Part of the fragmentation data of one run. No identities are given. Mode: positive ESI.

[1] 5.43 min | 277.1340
[103.0543 38]
[107.0814 43]
[115.0958 50]
[133.0371 46]
[133.0600 57]
[134.9424 51]
[145.0052 39]
[149.1302 44]
[166.0009 50]
[184.1156 43]
[189.0336 39]
[198.9362 38]
[215.8954 37]
[216.9399 72]
[220.8987 42]
[223.9799 37]
[234.9501 100]
[254.9583 45]

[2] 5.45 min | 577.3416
[233.9118 54]
[234.1036 49]
[277.1335 56]
[277.1732 41]
[321.1324 42]
[333.1378 47]
[353.2534 44]
[397.8774 58]
[408.8260 42]
[429.1503 48]
[443.8329 43]
[453.9875 60]
[454.2378 48]
[477.2292 49]
[493.0151 53]
[503.4643 69]
[505.3283 100]
[509.2823 43]

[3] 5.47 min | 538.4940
[199.1485 27]
[251.1307 29]
[312.9603 28]
[331.0415 30]
[365.9729 37]
[375.0681 31]
[386.3887 31]
[395.4842 100]
[395.9861 33]
[404.4833 27]
[405.0559 36]
[412.8564 33]
[416.2971 31]
[424.4875 33]
[445.9448 31]
[451.4798 36]
[457.4251 31]
[458.8139 29]

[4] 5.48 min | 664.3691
[250.1759 32]
[318.9641 45]
[423.3073 28]
[437.1898 100]
[438.2007 58]
[441.3166 27]
[442.9237 28]
[464.1200 39]
[467.7934 32]
[475.9954 41]
[492.6574 26]
[497.1517 32]
[519.2032 41]
[523.0289 45]
[536.0179 41]
[548.7511 39]
[550.7625 27]
[652.7036 32]

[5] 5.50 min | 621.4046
[137.1013 82]
[205.0507 69]
[358.8005 95]
[361.8798 60]
[374.9756 76]
[398.8548 60]
[433.1635 64]
[437.1883 100]
[438.1882 100]
[448.7654 91]
[468.7409 58]
[490.9404 73]
[510.8874 98]
[526.7454 67]
[551.7999 76]
[619.2272 62]
[619.3759 58]
[619.4254 76]

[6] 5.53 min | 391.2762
[95.0822 27]
[99.0411 29]
[115.0191 28]
[125.0945 26]
[149.0220 100]
[150.0256 27]
[161.1290 23]
[163.9737 30]
[170.0153 26]
[231.0955 31]
[262.8786 32]
[267.1653 26]
[271.1229 24]
[274.9049 46]
[320.8830 25]
[344.9754 26]
[345.1923 36]
[389.2470 45]

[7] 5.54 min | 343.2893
[93.9445 9]
[107.0856 9]
[109.1060 12]
[123.1167 8]
[129.0794 11]
[142.0724 8]
[158.9988 9]
[163.0728 8]
[183.1716 16]
[201.0914 10]
[237.8646 9]
[240.2002 11]
[240.2319 100]
[241.2342 22]
[243.8633 9]
[244.8309 10]
[263.8832 12]
[313.2422 9]

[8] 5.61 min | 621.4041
[98.9697 31]
[260.0207 27]
[305.9124 26]
[308.8456 23]
[319.1952 21]
[319.2237 23]
[386.1657 22]
[399.3877 23]
[409.8047 24]
[412.2217 22]
[437.1883 100]
[489.7504 25]
[498.7862 31]
[505.4449 23]
[523.2020 23]
[582.1334 28]
[591.3176 30]
[619.3907 21]

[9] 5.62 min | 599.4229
[115.0767 55]
[117.0915 100]
[150.9735 56]
[241.1078 54]
[373.1548 49]
[377.4618 49]
[379.0451 48]
[381.2299 49]
[393.9568 46]
[398.9940 49]
[416.7602 46]
[429.9012 63]
[437.1882 48]
[442.5091 49]
[480.4699 46]
[491.0506 47]
[497.4668 48]
[539.1237 48]

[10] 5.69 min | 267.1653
[98.9856 100]
[107.0845 36]
[110.9719 43]
[115.0533 39]
[116.9268 36]
[119.0846 38]
[128.8941 42]
[143.0015 33]
[155.0904 41]
[170.9718 44]
[179.1454 42]
[183.0695 34]
[188.1073 35]
[198.9268 35]
[201.0745 33]
[204.0005 36]
[211.1348 47]
[212.0961 38]

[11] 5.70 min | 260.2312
[107.0815 45]
[132.0885 62]
[133.0876 44]
[133.1021 48]
[134.9402 47]
[148.1083 56]
[161.0129 44]
[161.1291 41]
[164.9233 44]
[174.1248 47]
[178.1106 51]
[188.1455 48]
[210.9497 49]
[216.9374 100]
[224.8777 51]
[225.0688 44]
[227.0919 54]
[248.9214 47]

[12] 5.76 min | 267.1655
[64.9462 15]
[98.9846 100]
[107.0836 25]
[108.0911 28]
[110.9740 21]
[120.0814 17]
[162.0324 26]
[182.9968 26]
[199.0616 20]
[202.1428 36]
[205.0937 17]
[206.1040 26]
[212.8388 29]
[212.9317 30]
[215.1010 31]
[221.1062 30]
[228.0889 26]
[235.1252 23]

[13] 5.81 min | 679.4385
[147.1122 26]
[351.2477 32]
[383.9981 27]
[409.8330 28]
[413.2449 29]
[419.8868 26]
[437.1881 100]
[438.1839 52]
[441.8145 28]
[453.1656 30]
[488.2849 33]
[504.7563 27]
[518.8180 26]
[538.8975 31]
[584.8404 31]
[591.0516 26]
[599.9400 29]
[677.4540 33]

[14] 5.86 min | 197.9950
[70.0937 26]
[79.0318 25]
[106.9930 29]
[116.9310 21]
[119.0867 21]
[120.9544 28]
[122.9467 22]
[138.9618 58]
[140.9584 23]
[143.0253 22]
[152.9511 12]
[156.9751 63]
[157.9889 27]
[158.9699 26]
[174.9740 100]
[176.9880 28]
[177.0576 21]
[179.0601 22]

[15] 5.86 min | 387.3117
[115.0864 100]
[117.0753 35]
[120.0814 43]
[121.0276 35]
[121.0627 33]
[139.1575 37]
[149.0234 33]
[151.1203 50]
[153.0176 36]
[157.0621 40]
[177.0867 42]
[222.9032 39]
[250.8847 37]
[254.9999 39]
[279.1918 35]
[300.8786 38]
[344.2365 45]
[346.9116 36]

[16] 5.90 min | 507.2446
[101.0599 91]
[107.0898 77]
[147.0306 61]
[185.0381 76]
[191.1057 68]
[217.1904 70]
[219.2073 64]
[292.9430 64]
[295.1136 62]
[329.9058 89]
[349.1919 79]
[350.1931 62]
[370.8749 62]
[379.2393 73]
[410.8534 71]
[437.1893 62]
[441.8148 100]
[505.3153 68]

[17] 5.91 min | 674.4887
[117.0891 53]
[135.0513 26]
[171.1150 25]
[175.1374 30]
[178.8686 25]
[181.1223 25]
[199.1431 29]
[213.0015 29]
[240.0924 36]
[241.1948 27]
[259.2802 29]
[328.9087 26]
[335.2488 25]
[374.9221 27]
[387.0820 25]
[437.1920 100]
[519.8209 28]
[553.9441 32]

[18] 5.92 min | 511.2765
[108.0849 68]
[123.1147 57]
[143.0302 75]
[161.0964 64]
[182.9350 62]
[199.1516 57]
[213.9991 64]
[309.2360 68]
[316.1519 57]
[325.1331 60]
[362.0242 79]
[367.8912 61]
[375.4465 60]
[390.1897 58]
[410.8051 67]
[437.0377 58]
[462.8308 62]
[509.2736 100]

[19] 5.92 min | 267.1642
[94.9814 21]
[98.9852 100]
[107.0857 26]
[119.0846 41]
[121.1000 20]
[135.0768 21]
[159.9213 20]
[165.0257 20]
[175.0586 23]
[176.9016 29]
[189.0066 23]
[194.9106 28]
[198.9550 20]
[203.8642 22]
[205.8698 20]
[214.9377 22]
[226.1932 21]
[232.8540 23]

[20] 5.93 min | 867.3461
[157.0773 10]
[215.0515 16]
[224.1681 11]
[379.0534 13]
[428.2115 12]
[438.2011 12]
[453.0771 11]
[453.1653 100]
[454.1676 25]
[455.1779 24]
[479.8992 12]
[605.1879 12]
[624.8724 12]
[653.2742 12]
[699.2087 10]
[711.8492 11]
[714.3685 14]
[725.8251 12]

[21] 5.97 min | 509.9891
[135.0490 73]
[178.0894 89]
[226.1122 75]
[242.9846 80]
[254.2220 93]
[289.1534 75]
[350.8563 84]
[369.2704 89]
[392.3864 93]
[415.0517 91]
[423.9713 91]
[434.0799 75]
[438.2616 100]
[449.1791 80]
[454.3657 82]
[507.2503 79]
[507.7615 80]
[508.3249 82]

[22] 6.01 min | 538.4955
[104.1053 32]
[184.0746 100]
[228.0648 31]
[256.1328 25]
[272.1367 31]
[277.1273 26]
[330.9766 28]
[343.9450 31]
[373.0590 26]
[386.4595 48]
[395.4822 57]
[400.0884 26]
[442.4823 26]
[451.4816 32]
[451.9971 31]
[481.3127 38]
[498.9778 26]
[524.3156 27]

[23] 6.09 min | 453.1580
[144.9432 60]
[152.1548 60]
[195.0300 64]
[213.0683 70]
[221.0470 61]
[223.0965 66]
[231.1260 67]
[237.1408 69]
[251.0679 71]
[266.0769 64]
[271.9530 74]
[276.9849 74]
[351.2181 64]
[356.0201 60]
[362.8501 84]
[398.9904 100]
[423.0826 71]
[451.2189 61]

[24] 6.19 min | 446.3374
[123.0792 15]
[144.1009 18]
[194.9910 15]
[195.1050 18]
[199.1402 15]
[212.0961 17]
[218.1388 17]
[233.9364 15]
[236.1475 100]
[237.1525 21]
[280.0773 14]
[282.8723 15]
[287.2679 19]
[300.9962 15]
[323.3695 14]
[336.2224 14]
[389.0972 15]
[428.3436 15]

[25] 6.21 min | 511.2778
[129.0524 71]
[135.1138 86]
[186.9680 66]
[188.9819 90]
[234.1313 69]
[239.0357 69]
[252.0844 71]
[259.0814 69]
[277.1405 93]
[292.7930 69]
[294.8947 81]
[295.1887 88]
[310.0905 90]
[321.1650 71]
[325.1330 100]
[359.8875 81]
[414.3464 71]
[463.8332 67]

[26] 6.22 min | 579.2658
[124.0882 22]
[140.0772 26]
[279.0424 24]
[353.2665 100]
[354.2719 28]
[355.2619 22]
[370.1928 29]
[385.0248 30]
[390.1895 23]
[439.1496 32]
[445.0504 23]
[446.1260 26]
[452.8311 24]
[471.1922 23]
[473.3333 22]
[474.4468 28]
[491.2672 23]
[511.2793 25]

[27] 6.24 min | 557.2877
[97.1036 16]
[109.0991 17]
[125.1303 16]
[139.1506 14]
[191.0066 16]
[221.2246 15]
[239.2406 21]
[240.2435 15]
[243.2826 15]
[257.2481 25]
[313.2716 100]
[314.2761 24]
[331.2845 21]
[332.2873 15]
[353.2015 14]
[376.4497 16]
[417.1873 14]
[555.3133 16]

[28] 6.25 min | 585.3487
[123.0837 31]
[137.0572 31]
[179.1387 26]
[261.1487 31]
[267.0940 33]
[279.1189 26]
[282.1865 32]
[289.1037 27]
[303.2589 31]
[331.2680 36]
[334.0726 29]
[378.3250 29]
[423.3090 100]
[423.3732 26]
[441.3003 27]
[482.6586 35]
[494.2540 27]
[582.3068 29]

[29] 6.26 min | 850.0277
[101.0459 20]
[291.2115 12]
[347.0084 17]
[359.1705 17]
[377.0680 14]
[416.8176 18]
[436.2640 18]
[571.2841 16]
[584.1961 14]
[609.4160 15]
[667.2566 14]
[675.8496 14]
[690.6248 13]
[775.7419 14]
[807.7858 13]
[808.0001 100]
[808.1320 13]
[808.9968 24]

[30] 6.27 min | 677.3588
[104.1038 51]
[163.0653 45]
[165.1581 47]
[201.1056 53]
[224.2069 50]
[233.0879 53]
[245.2201 51]
[263.2352 86]
[273.1458 52]
[337.2770 100]
[370.2657 45]
[396.9932 50]
[461.8037 61]
[465.1417 47]
[504.8059 53]
[516.2511 49]
[535.2953 47]
[573.0456 52]

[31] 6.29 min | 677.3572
[137.0969 44]
[293.0486 51]
[309.3725 39]
[313.2848 100]
[319.1459 40]
[332.7717 40]
[337.2724 43]
[389.1289 41]
[406.1308 56]
[408.3038 40]
[413.2646 45]
[435.7737 40]
[455.2531 43]
[471.3481 55]
[496.9084 41]
[515.3246 45]
[652.0132 41]
[675.2957 44]

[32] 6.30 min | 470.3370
[119.0868 11]
[124.0861 12]
[152.0959 10]
[156.0388 12]
[158.1021 8]
[158.1568 8]
[161.1268 10]
[198.0773 7]
[214.1010 8]
[235.1000 8]
[236.1486 100]
[237.1571 8]
[239.1528 9]
[290.1359 9]
[309.2509 8]
[347.6724 9]
[425.1363 8]
[452.3362 18]

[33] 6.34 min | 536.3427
[104.1093 100]
[107.0878 35]
[115.0811 35]
[132.1010 57]
[133.1062 35]
[134.9871 60]
[203.0494 39]
[230.2131 31]
[267.9601 33]
[273.0570 36]
[290.8211 32]
[309.2009 35]
[410.2566 33]
[415.7414 31]
[438.3326 50]
[456.7533 35]
[459.3390 31]
[490.2797 31]

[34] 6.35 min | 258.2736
[111.0516 43]
[118.9826 46]
[133.0639 76]
[133.1026 38]
[152.1180 39]
[153.0473 40]
[161.9869 45]
[170.0985 49]
[171.1032 100]
[172.1069 40]
[184.1133 45]
[185.1139 42]
[190.9297 45]
[225.0481 39]
[232.9634 41]
[234.9361 69]
[256.2047 41]
[256.3004 48]

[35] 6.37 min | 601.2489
[119.0846 77]
[165.1152 71]
[179.1775 80]
[182.0880 86]
[250.1101 73]
[277.1340 91]
[317.2889 71]
[336.1678 77]
[337.0735 77]
[343.1299 96]
[361.9711 75]
[395.4719 95]
[442.2418 75]
[489.2755 71]
[510.8476 80]
[537.2728 80]
[557.1624 89]
[599.2457 100]

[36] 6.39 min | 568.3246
[104.1058 41]
[127.0726 45]
[175.1375 46]
[184.0740 100]
[185.0733 39]
[187.0851 41]
[204.0717 39]
[268.0285 37]
[302.1446 39]
[307.1638 37]
[341.1859 42]
[347.2642 46]
[371.8952 40]
[396.8663 44]
[408.2875 38]
[451.2021 37]
[472.5110 43]
[507.2447 87]

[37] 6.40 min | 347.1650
[123.0793 26]
[140.0277 26]
[156.0362 100]
[177.0392 27]
[183.0426 27]
[197.1259 24]
[211.2303 26]
[225.0062 23]
[239.1496 24]
[261.1906 26]
[266.1514 25]
[275.1437 29]
[283.8575 24]
[286.3073 34]
[293.0538 40]
[311.0586 29]
[315.2818 27]
[341.0793 23]

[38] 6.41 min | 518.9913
[104.1038 48]
[121.1219 34]
[146.9896 36]
[147.0764 35]
[177.1001 42]
[184.0732 100]
[260.1237 35]
[265.2529 33]
[352.9435 43]
[361.2746 33]
[374.8103 34]
[404.4878 37]
[442.4862 56]
[451.5111 41]
[498.4888 56]
[502.3481 33]
[507.4986 55]
[516.2013 33]

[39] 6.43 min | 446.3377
[107.0857 4]
[116.0354 4]
[144.1013 11]
[149.0965 4]
[192.1665 4]
[236.1481 100]
[237.1509 17]
[238.1604 4]
[248.1152 4]
[268.8666 4]
[285.2428 8]
[310.9147 4]
[383.3864 4]
[384.3445 5]
[428.3341 19]
[429.3384 8]
[430.3474 5]
[441.0412 4]

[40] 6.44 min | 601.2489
[73.0283 52]
[107.0857 47]
[109.0680 58]
[135.1208 55]
[136.0849 47]
[211.1407 48]
[218.1712 54]
[221.1299 54]
[226.1093 64]
[286.1895 52]
[313.0100 58]
[336.0875 53]
[349.1659 55]
[391.2487 49]
[450.8681 56]
[451.4981 55]
[456.5023 54]
[599.2434 100]

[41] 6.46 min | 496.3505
[62.0425 51]
[104.0997 29]
[109.0763 30]
[155.1573 30]
[184.0748 31]
[232.2014 31]
[233.1882 35]
[236.1506 100]
[270.8840 31]
[277.1870 35]
[293.1440 38]
[303.1376 37]
[349.1547 36]
[351.6733 36]
[391.8505 32]
[408.0060 38]
[436.1849 35]
[494.2718 31]

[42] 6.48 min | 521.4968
[104.1077 53]
[121.1000 30]
[184.0724 100]
[185.0759 35]
[338.0790 36]
[397.9773 36]
[404.4786 32]
[407.0016 30]
[407.1903 29]
[413.2129 42]
[451.4915 71]
[452.0015 30]
[458.7888 34]
[460.9956 44]
[499.4938 31]
[502.3328 38]
[507.5115 35]
[519.2786 46]

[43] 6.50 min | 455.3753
[111.0899 16]
[115.0844 16]
[116.0717 100]
[129.1028 35]
[147.1125 16]
[149.0964 19]
[158.0766 26]
[204.0091 16]
[208.1147 17]
[209.1238 19]
[249.0346 18]
[351.1620 16]
[371.2543 19]
[373.3589 17]
[390.8896 16]
[398.3209 20]
[437.3692 20]
[453.2589 23]

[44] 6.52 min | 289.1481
[97.0291 91]
[105.0727 77]
[110.0721 100]
[113.9968 58]
[118.9206 90]
[120.9620 55]
[131.0019 92]
[131.0794 58]
[133.0901 68]
[135.0305 60]
[136.9318 87]
[156.0710 62]
[162.9585 64]
[167.0253 93]
[180.9615 61]
[185.0488 96]
[247.0253 57]
[247.1066 58]

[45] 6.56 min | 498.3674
[99.0451 18]
[123.0395 18]
[135.0791 17]
[184.0716 70]
[185.0766 18]
[187.0252 15]
[187.1423 16]
[226.9841 15]
[232.1286 15]
[235.1313 23]
[236.1478 100]
[393.3017 20]
[395.1354 16]
[414.3830 19]
[423.2545 16]
[449.2509 15]
[480.3706 25]
[496.3558 35]

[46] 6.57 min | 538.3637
[132.1086 42]
[137.0968 36]
[157.1196 38]
[170.9952 37]
[204.9341 58]
[242.2850 39]
[312.9640 36]
[318.1970 47]
[329.1469 37]
[341.9951 38]
[347.1454 40]
[349.1657 40]
[363.9199 45]
[379.9682 37]
[386.4709 42]
[442.4801 100]
[514.8219 42]
[535.2842 38]

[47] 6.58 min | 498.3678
[121.1021 17]
[123.0792 10]
[143.0729 11]
[144.0985 10]
[161.0054 12]
[184.0740 45]
[195.1995 11]
[216.1239 13]
[221.0735 10]
[236.1475 100]
[242.2901 16]
[289.1601 12]
[380.0884 10]
[438.3740 10]
[478.3871 11]
[480.3680 24]
[481.3572 14]
[498.3732 55]

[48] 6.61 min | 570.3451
[104.1070 91]
[122.1030 32]
[162.1236 32]
[184.0737 100]
[193.1665 33]
[211.1117 31]
[243.2856 35]
[284.1794 31]
[311.0726 39]
[319.2524 30]
[347.0786 32]
[349.0467 30]
[387.2952 39]
[424.4878 39]
[454.0136 30]
[467.8326 32]
[488.4171 32]
[510.2132 35]

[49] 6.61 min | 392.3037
[45.9958 20]
[123.1168 21]
[124.9922 24]
[127.1443 20]
[140.1408 20]
[149.0237 100]
[167.1031 20]
[198.0519 20]
[199.0054 21]
[204.0614 29]
[211.8527 19]
[242.2777 29]
[262.1693 24]
[312.0774 21]
[329.1794 23]
[333.1673 21]
[384.8959 23]
[389.2857 27]

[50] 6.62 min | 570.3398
[124.9999 41]
[146.9818 29]
[161.1241 31]
[184.0754 100]
[195.1162 29]
[200.0372 29]
[214.1184 33]
[235.1466 28]
[289.2109 33]
[301.1378 33]
[333.1419 38]
[335.1357 32]
[388.2732 28]
[396.2360 31]
[404.1835 30]
[477.9215 31]
[506.8425 31]
[552.3491 28]

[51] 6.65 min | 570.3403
[116.0375 15]
[121.1047 19]
[137.0572 20]
[146.9847 15]
[149.0201 19]
[153.0940 21]
[175.0769 16]
[184.0730 100]
[241.1761 15]
[251.2318 16]
[305.1438 19]
[322.1717 18]
[325.2047 15]
[451.2019 16]
[467.3145 19]
[469.7675 18]
[484.2340 15]
[509.2560 15]

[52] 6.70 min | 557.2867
[72.0670 19]
[95.0850 20]
[97.1035 17]
[113.0615 16]
[133.0877 19]
[137.1305 26]
[184.0759 30]
[226.9509 17]
[239.2341 71]
[257.2469 23]
[313.2715 100]
[314.2783 65]
[339.6543 20]
[397.3023 19]
[423.3279 19]
[451.4724 22]
[530.4935 20]
[555.3311 22]

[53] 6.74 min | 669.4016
[135.0004 75]
[271.2575 100]
[288.9131 79]
[318.2219 74]
[349.2848 74]
[357.0047 79]
[365.1360 77]
[370.2273 85]
[388.2928 83]
[438.1324 83]
[457.2552 75]
[464.8239 75]
[490.0240 85]
[503.1390 75]
[508.3492 77]
[508.8250 89]
[556.2089 79]
[563.4802 79]

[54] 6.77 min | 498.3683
[123.1225 8]
[135.1160 7]
[150.1286 9]
[184.0753 9]
[233.8603 8]
[236.1496 100]
[236.1813 16]
[237.1566 14]
[253.1155 7]
[269.0655 7]
[281.1075 8]
[347.7130 7]
[378.9812 8]
[402.2690 7]
[409.2813 7]
[480.3704 25]
[481.3705 8]
[495.8348 7]

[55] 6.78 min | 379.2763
[94.0719 33]
[105.0665 32]
[119.0867 61]
[133.1006 58]
[147.1155 100]
[155.0680 32]
[163.1262 36]
[164.1216 31]
[168.9892 36]
[171.1214 49]
[175.1506 30]
[185.1354 31]
[189.1619 49]
[204.1797 37]
[215.1768 34]
[282.9749 41]
[288.2469 42]
[297.1960 33]

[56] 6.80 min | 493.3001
[109.1074 49]
[239.2412 75]
[240.2465 57]
[260.9042 42]
[270.3174 49]
[313.2754 42]
[314.2796 100]
[325.2723 45]
[330.2057 47]
[345.0532 50]
[351.1321 51]
[383.0081 41]
[383.1484 41]
[393.2817 46]
[437.1870 46]
[444.9746 42]
[454.1364 46]
[481.2645 55]

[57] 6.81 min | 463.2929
[155.0062 62]
[174.0094 60]
[185.1382 62]
[186.0873 65]
[190.0780 67]
[193.0200 69]
[278.1422 65]
[285.1063 69]
[292.0034 72]
[323.0441 79]
[329.2445 67]
[353.1006 62]
[385.2710 64]
[388.2145 71]
[393.2267 69]
[437.2206 65]
[446.1513 64]
[461.2816 100]

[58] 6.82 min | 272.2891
[95.0870 29]
[115.0021 32]
[118.9196 22]
[120.8767 20]
[140.9596 29]
[149.0795 29]
[156.0810 32]
[161.0307 31]
[162.9434 25]
[171.1035 100]
[172.1123 32]
[184.1105 37]
[190.9352 29]
[221.0677 35]
[255.1146 29]
[268.8763 23]
[270.2194 56]
[270.3260 26]

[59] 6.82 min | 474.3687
[92.9613 11]
[121.1022 20]
[131.0703 9]
[144.0979 11]
[148.1235 9]
[159.1194 11]
[201.1592 10]
[236.1484 100]
[237.1566 18]
[241.1205 10]
[263.1274 9]
[298.1439 10]
[313.2701 17]
[346.9342 9]
[349.1770 9]
[359.0800 9]
[369.1329 10]
[405.1673 14]

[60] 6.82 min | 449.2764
[134.0724 28]
[179.1322 30]
[187.0987 30]
[235.1069 30]
[236.0999 30]
[268.1197 30]
[284.2030 27]
[286.8835 37]
[317.2215 32]
[320.2277 28]
[331.1795 37]
[333.9163 42]
[359.1365 31]
[404.2116 32]
[429.3860 29]
[432.2159 28]
[446.3612 28]
[447.2877 100]

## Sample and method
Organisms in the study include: Acropora, Porites
Acquired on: maXis
Preparation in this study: Tissue discs extracted in 70% methanol/30% water; Bruker maXis qTOF, water-acetonitrile gradient with 0.1% formic acid, 0.5 ml/min, positive mode data-dependent MS/MS.
Sample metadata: transect sample: C; setting: Malden island; material: coral or algae tissue disc; extract: 70% methanol; method: maXis qTOF positive mode
Study: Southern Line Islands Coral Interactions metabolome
